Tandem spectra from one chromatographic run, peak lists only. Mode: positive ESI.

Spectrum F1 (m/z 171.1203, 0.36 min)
72.0462 100.0;
72.0415 64.5;
89.0725 64.5;
101.1067 64.5;
55.0638 32.3;
58.0697 32.3

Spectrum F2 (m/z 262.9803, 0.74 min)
262.9825 100.0;
262.9779 76.7;
104.9905 28.3;
104.9934 14.2;
180.9768 5.6;
204.9389 5.6;
59.0676 2.8

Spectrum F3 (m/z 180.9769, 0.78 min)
180.9770 100.0;
180.9808 47.7;
98.9730 43.4;
139.9989 43.4;
98.9787 39.2;
140.0023 39.2;
98.9758 34.9;
140.0056 26.0

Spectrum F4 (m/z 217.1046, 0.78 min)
217.1047 100.0;
158.0101 33.3;
158.0190 18.5;
98.9744 7.2;
175.9864 7.2

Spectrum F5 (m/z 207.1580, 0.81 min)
207.1575 100.0;
207.1616 50.0;
133.0834 25.0;
146.9180 25.0;
89.0606 20.1;
145.1185 20.1;
146.9146 20.1;
133.0932 15.2;
146.9248 15.2;
151.0951 15.2;
73.0645 9.8;
151.0916 9.8

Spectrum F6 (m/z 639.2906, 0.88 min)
639.2925 100.0;
639.2818 85.0;
581.2436 59.7;
581.2538 44.7;
581.2299 39.8;
283.1110 19.9;
581.2129 19.9;
581.2606 19.9;
283.0919 9.7

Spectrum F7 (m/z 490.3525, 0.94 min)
490.3572 100.0;
490.3510 84.6;
430.3273 10.3;
472.3264 10.3;
128.9530 5.1;
204.1386 5.1;
239.1443 5.1;
408.8830 5.1;
428.8835 5.1;
430.1983 5.1;
431.1249 5.1;
432.2492 5.1;
443.3112 5.1

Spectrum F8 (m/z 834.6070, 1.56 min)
834.6104 100.0;
710.8542 7.3;
772.7538 7.3;
772.8441 7.3;
832.0082 7.3;
803.8290 3.6

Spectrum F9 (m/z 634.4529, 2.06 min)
634.4472 100.0;
634.4579 55.4;
107.9662 5.4;
177.1165 5.4;
219.1203 5.4;
335.2562 5.4;
394.8495 5.4;
466.8495 5.4;
468.9276 5.4;
507.0927 5.4;
510.2921 5.4;
510.7487 5.4;
514.0749 5.4;
530.7735 5.4;
530.8093 5.4;
546.9589 5.4;
572.7592 5.4;
572.8032 5.4

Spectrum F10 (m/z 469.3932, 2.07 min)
451.3011 100.0;
104.1080 32.2;
105.1123 32.2;
151.1316 32.2;
186.9943 32.2;
303.9023 32.2;
367.3512 32.2;
383.2725 32.2;
407.0733 32.2;
407.9118 32.2;
410.3066 32.2;
411.2402 32.2

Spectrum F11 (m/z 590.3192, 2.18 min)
590.3189 100.0;
573.3844 7.7;
104.1020 3.9

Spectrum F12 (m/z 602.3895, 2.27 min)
544.3392 100.0;
544.3491 80.5;
602.3929 74.7;
544.3293 60.0;
602.3825 60.0;
544.3623 29.8;
543.1532 10.2;
104.1066 4.9

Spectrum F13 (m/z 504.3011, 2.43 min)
504.3073 100.0;
504.2978 87.9;
363.2076 5.7;
377.1799 5.7;
415.0499 5.7;
442.9258 5.7;
445.2095 5.7;
446.0327 5.7;
459.3374 5.7;
463.1213 5.7;
469.4030 5.7;
482.8351 5.7;
487.2287 5.7

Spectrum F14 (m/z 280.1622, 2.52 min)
150.0219 100.0;
149.0233 88.5;
280.1586 87.4;
150.0288 71.7;
206.0913 43.9;
206.0852 36.9;
206.0811 25.3;
205.0885 20.8;
205.0804 18.6

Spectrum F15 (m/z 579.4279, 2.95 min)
579.4256 100.0;
579.4359 100.0;
570.9070 33.3;
301.1380 16.3;
496.3260 16.3;
571.4068 16.3

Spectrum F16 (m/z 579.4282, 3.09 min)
579.4293 100.0;
579.4225 89.7;
570.9040 21.1;
59.0660 5.2

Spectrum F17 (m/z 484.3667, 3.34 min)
484.3683 100.0;
104.1279 4.4;
105.1091 4.4;
149.0145 4.4;
174.1129 4.4;
285.1873 4.4;
302.1413 4.4;
323.2273 4.4;
362.2349 4.4;
362.7594 4.4;
362.7863 4.4;
378.9037 4.4;
422.8188 4.4;
422.8885 4.4;
426.9310 4.4;
443.2187 4.4;
443.9746 4.4

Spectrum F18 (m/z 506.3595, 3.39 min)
506.3664 100.0;
506.3569 90.3;
60.0677 4.6;
283.1888 4.6;
300.1282 4.6;
361.2565 4.6;
385.9601 4.6;
403.9804 4.6;
405.0091 4.6;
408.2028 4.6;
420.8568 4.6;
432.3691 4.6;
444.7664 4.6;
444.8260 4.6;
462.8791 4.6;
465.2166 4.6;
488.3032 4.6

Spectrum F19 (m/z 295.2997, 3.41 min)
295.3015 100.0;
295.2967 63.6;
277.2926 18.2;
263.2411 13.8;
95.0831 8.9;
97.1024 8.9;
165.1684 8.9;
179.1793 8.9;
212.1470 8.9;
277.2832 8.9;
261.2642 4.4;
263.2204 4.4;
278.2321 4.4

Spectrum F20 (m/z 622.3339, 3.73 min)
622.3311 100.0;
622.3417 100.0;
562.3318 10.3;
334.8813 5.2;
455.8307 5.2;
493.8871 5.2;
498.8702 5.2;
540.6201 5.2;
546.3480 5.2;
547.2037 5.2;
560.1694 5.2;
560.8652 5.2;
562.2916 5.2;
563.2938 5.2;
563.8841 5.2;
578.8790 5.2

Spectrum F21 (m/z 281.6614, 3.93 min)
240.0963 100.0;
84.0843 50.0

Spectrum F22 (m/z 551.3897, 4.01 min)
551.3892 100.0;
524.3708 6.9;
184.0712 3.5;
524.3611 3.5;
533.3777 3.5

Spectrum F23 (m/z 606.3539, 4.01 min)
606.3553 100.0;
606.3623 95.1;
606.3449 50.0;
546.3447 9.8;
59.0679 4.9

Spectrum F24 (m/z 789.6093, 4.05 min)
789.5977 100.0;
789.6057 73.3;
789.6136 68.1;
358.3390 4.4;
442.2683 4.4;
727.8134 4.4

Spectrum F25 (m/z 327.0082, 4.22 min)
327.0085 100.0;
251.0015 62.1;
174.9887 52.3;
174.9943 52.3;
250.9970 38.3;
98.9828 33.2;
174.9980 33.2;
250.9925 33.2;
251.0060 33.2

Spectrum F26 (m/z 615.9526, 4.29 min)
615.9465 100.0;
615.9534 97.4;
607.4410 10.0;
133.0916 6.4;
607.4341 6.4;
89.0592 3.2

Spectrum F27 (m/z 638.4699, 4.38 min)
638.4677 100.0;
638.4749 81.2;
629.9567 13.0;
89.0471 4.2

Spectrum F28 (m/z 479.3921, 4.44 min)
479.3911 100.0;
88.1110 47.4;
88.1150 47.4;
89.1179 21.1;
59.0699 10.3;
59.0634 5.2;
393.2089 5.2;
398.2879 5.2

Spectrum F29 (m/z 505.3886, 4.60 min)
505.3858 100.0;
496.8746 44.6;
496.8840 38.6;
496.8557 22.3;
221.1371 10.9;
362.2195 10.9;
495.3263 10.9;
497.3692 10.9;
59.0625 5.4

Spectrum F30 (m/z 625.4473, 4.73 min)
625.4473 100.0;
432.3937 32.7;
432.3820 14.3;
59.0646 9.2;
166.0924 9.2;
431.3749 9.2;
432.3732 9.2;
608.4203 9.2

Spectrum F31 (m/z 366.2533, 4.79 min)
88.1149 100.0;
366.2558 57.7;
88.1082 36.6;
88.1109 36.6;
324.1962 10.3;
349.2974 10.3

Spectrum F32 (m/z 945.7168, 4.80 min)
945.7109 100.0;
945.7283 86.7;
945.7196 74.7;
213.9309 6.0;
413.2632 6.0;
675.2698 6.0;
781.8313 6.0;
795.9548 6.0;
797.9252 6.0;
819.7115 6.0;
821.8244 6.0;
840.2014 6.0;
842.5826 6.0;
851.5841 6.0;
860.6500 6.0;
861.6866 6.0;
862.6200 6.0;
883.7664 6.0

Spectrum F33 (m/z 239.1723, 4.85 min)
133.0800 100.0;
239.1704 83.6;
133.0882 67.2;
89.0564 32.8;
177.1106 32.8;
221.0799 32.8

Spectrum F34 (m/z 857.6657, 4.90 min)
857.6550 100.0;
857.6633 47.7;
857.6757 38.4;
164.9886 4.6;
465.3512 4.6;
659.4178 4.6;
686.2324 4.6;
733.7902 4.6;
735.7549 4.6;
751.8113 4.6;
752.8577 4.6;
772.8412 4.6;
795.3921 4.6;
795.6431 4.6;
795.8504 4.6

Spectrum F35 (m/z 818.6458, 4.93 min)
818.6465 100.0;
818.6344 43.3;
177.1010 3.4;
548.3301 3.4;
712.6791 3.4;
719.1398 3.4;
730.8112 3.4;
744.7418 3.4;
753.3146 3.4;
754.4047 3.4;
756.7427 3.4;
756.8477 3.4;
757.4230 3.4

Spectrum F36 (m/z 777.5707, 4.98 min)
777.5620 100.0;
777.5699 55.4;
59.0623 5.4;
181.1003 5.4;
609.6889 5.4;
629.8359 5.4;
653.8135 5.4;
655.9794 5.4;
673.8162 5.4;
686.2548 5.4;
698.3628 5.4;
704.8447 5.4;
715.8328 5.4;
715.9197 5.4;
717.1830 5.4;
718.2163 5.4;
725.8473 5.4

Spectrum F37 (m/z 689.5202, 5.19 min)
689.5121 100.0;
689.5195 93.8;
523.1027 5.7;
627.8694 5.7;
628.0535 5.7;
629.3749 5.7;
645.7856 5.7;
645.8466 5.7;
646.0010 5.7;
647.7295 5.7;
658.8848 5.7;
658.9283 5.7;
658.9900 5.7

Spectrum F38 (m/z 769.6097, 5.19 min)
769.6201 100.0;
769.6083 71.8;
353.2561 4.6;
554.3953 4.6

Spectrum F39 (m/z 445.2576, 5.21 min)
445.2553 100.0;
59.0612 80.4;
59.0677 80.4;
202.9652 39.2;
429.0879 39.2

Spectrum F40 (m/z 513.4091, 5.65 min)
513.4053 100.0;
513.4149 73.7;
504.8710 16.0;
136.0896 5.2;
146.1024 5.2;
177.1071 5.2;
296.1815 5.2;
309.2015 5.2;
313.3344 5.2;
337.8429 5.2;
340.9534 5.2;
357.3310 5.2;
392.7438 5.2;
392.7942 5.2;
431.2366 5.2;
453.2308 5.2;
453.2849 5.2;
455.8817 5.2

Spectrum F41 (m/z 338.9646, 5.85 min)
304.3042 100.0;
322.3138 64.5

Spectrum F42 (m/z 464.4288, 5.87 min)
447.4114 100.0;
447.3935 73.7;
447.3995 73.7;
464.4318 68.6;
464.4226 63.4;
447.1096 26.3;
447.1216 21.1;
74.1032 16.0;
429.0801 10.3

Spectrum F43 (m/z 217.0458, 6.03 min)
158.0083 100.0;
158.0137 100.0;
217.0444 50.8;
98.9744 32.8;
157.9977 32.8;
175.9845 32.8

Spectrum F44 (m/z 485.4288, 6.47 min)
485.4298 100.0;
59.0612 20.5;
59.0732 6.7

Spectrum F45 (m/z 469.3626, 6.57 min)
469.3633 100.0;
425.1769 9.2;
460.8650 9.2;
114.0981 4.6;
371.1537 4.6

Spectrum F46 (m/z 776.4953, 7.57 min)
776.5620 100.0;
776.5226 88.4;
776.5699 88.4;
776.5030 87.4;
776.4715 65.3;
776.4872 54.7;
776.4597 54.2;
776.5856 53.7;
776.5424 50.0;
776.5541 49.5;
776.5148 49.0;
776.4518 32.6;
776.5975 32.1;
776.6053 21.6;
776.4282 10.5;
776.6172 10.5;
776.9046 10.5

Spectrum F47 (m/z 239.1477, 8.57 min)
239.1440 100.0;
133.0863 15.4;
84.0824 7.5;
89.0576 7.5;
173.1186 7.5;
197.0864 7.5;
221.0965 3.7;
221.1175 3.7;
221.1448 3.7;
221.9187 3.7;
222.1545 3.7

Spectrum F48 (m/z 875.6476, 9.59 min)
875.6380 100.0;
875.6547 87.0;
817.5745 55.7;
875.6464 52.7;
817.5825 51.5;
817.6068 46.9;
817.5906 38.5;
817.5583 21.3;
817.6189 21.3;
820.5587 21.3;
817.5502 13.0

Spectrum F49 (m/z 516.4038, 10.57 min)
516.4097 100.0;
516.4033 47.7;
330.2153 21.7;
329.2148 13.2;
143.0127 8.5;
329.2071 8.5;
89.0049 4.3;
329.1917 4.3;
330.1871 4.3

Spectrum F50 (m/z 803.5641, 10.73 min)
745.5800 100.0;
745.5992 83.7;
745.5877 81.5;
745.6147 38.2;
745.5645 34.1;
803.5743 30.7;
745.5568 29.0;
803.5543 17.6;
744.5773 13.3

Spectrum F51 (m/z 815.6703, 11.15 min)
757.6208 100.0;
757.6326 90.2;
815.6774 81.9;
815.6612 66.4;
757.6014 64.8;
757.6092 60.5;
815.6693 56.6;
757.5898 40.5;
757.6442 29.8

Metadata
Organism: Homo sapiens
Preparation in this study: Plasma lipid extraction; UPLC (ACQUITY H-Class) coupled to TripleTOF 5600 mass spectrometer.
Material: plasma
Clinical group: healthy control
Data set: Comparable plasma lipid changes in patients with high-grade cervical intraepithelial neoplasia and patients with cervical cancer
Accession: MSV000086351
